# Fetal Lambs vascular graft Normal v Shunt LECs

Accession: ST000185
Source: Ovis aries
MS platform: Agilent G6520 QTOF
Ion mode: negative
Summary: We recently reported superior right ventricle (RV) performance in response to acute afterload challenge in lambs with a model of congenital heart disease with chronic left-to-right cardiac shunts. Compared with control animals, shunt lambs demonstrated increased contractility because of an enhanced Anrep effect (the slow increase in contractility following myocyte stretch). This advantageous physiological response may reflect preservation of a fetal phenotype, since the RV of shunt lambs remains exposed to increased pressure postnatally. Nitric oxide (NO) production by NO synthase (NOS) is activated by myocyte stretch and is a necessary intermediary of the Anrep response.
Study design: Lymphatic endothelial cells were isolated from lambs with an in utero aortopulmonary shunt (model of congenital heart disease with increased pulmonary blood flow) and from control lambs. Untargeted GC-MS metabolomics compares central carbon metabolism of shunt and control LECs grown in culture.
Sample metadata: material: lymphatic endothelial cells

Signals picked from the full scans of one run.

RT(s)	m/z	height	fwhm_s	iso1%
488	1113.225	2.0e3	6	-
488	192.884	1.3e3	11	-
489	939.326	2.9e3	91	-
489	705.574	1.4e3	105	-
490	879.360	2.3e3	9	-
490	1106.857	1.3e3	12	-
491	183.963	2.0e3	177	-
491	390.827	1.4e3	70	-
492	1140.289	1.5e3	8	-
492	320.935	1.3e3	39	-
493	885.447	3.0e3	64	-
493	967.821	1.6e3	18	-
494	181.966	4.6e3	182	-
494	647.618	1.9e3	112	-
495	732.474	3.8e3	98	-
495	1061.223	1.9e3	6	-
495	886.349	1.8e3	9	-
495	1108.201	1.3e3	17	-
496	879.424	1.9e3	9	-
496	938.338	1.6e3	9	-
496	820.403	1.4e3	23	-
497	881.449	3.5e3	109	-
498	1113.225	2.1e3	5	-
498	848.389	1.7e3	17	-
499	1124.871	1.4e3	10	-
500	675.510	2.5e3	22	-
501	879.452	2.0e3	9	-
501	709.581	1.4e3	52	-
501	966.817	1.4e3	15	-
502	651.621	1.5e3	25	-
503	881.362	4.9e3	109	-
503	732.629	1.5e3	44	-
504	964.321	1.4e3	36	-
504	887.431	1.4e3	10	-
505	647.536	4.0e3	8	-
505	649.614	2.1e3	11	-
505	848.400	1.7e3	15	-
506	496.809	2.1e3	27	-
506	705.488	1.9e3	119	-
507	943.325	2.5e3	13	-
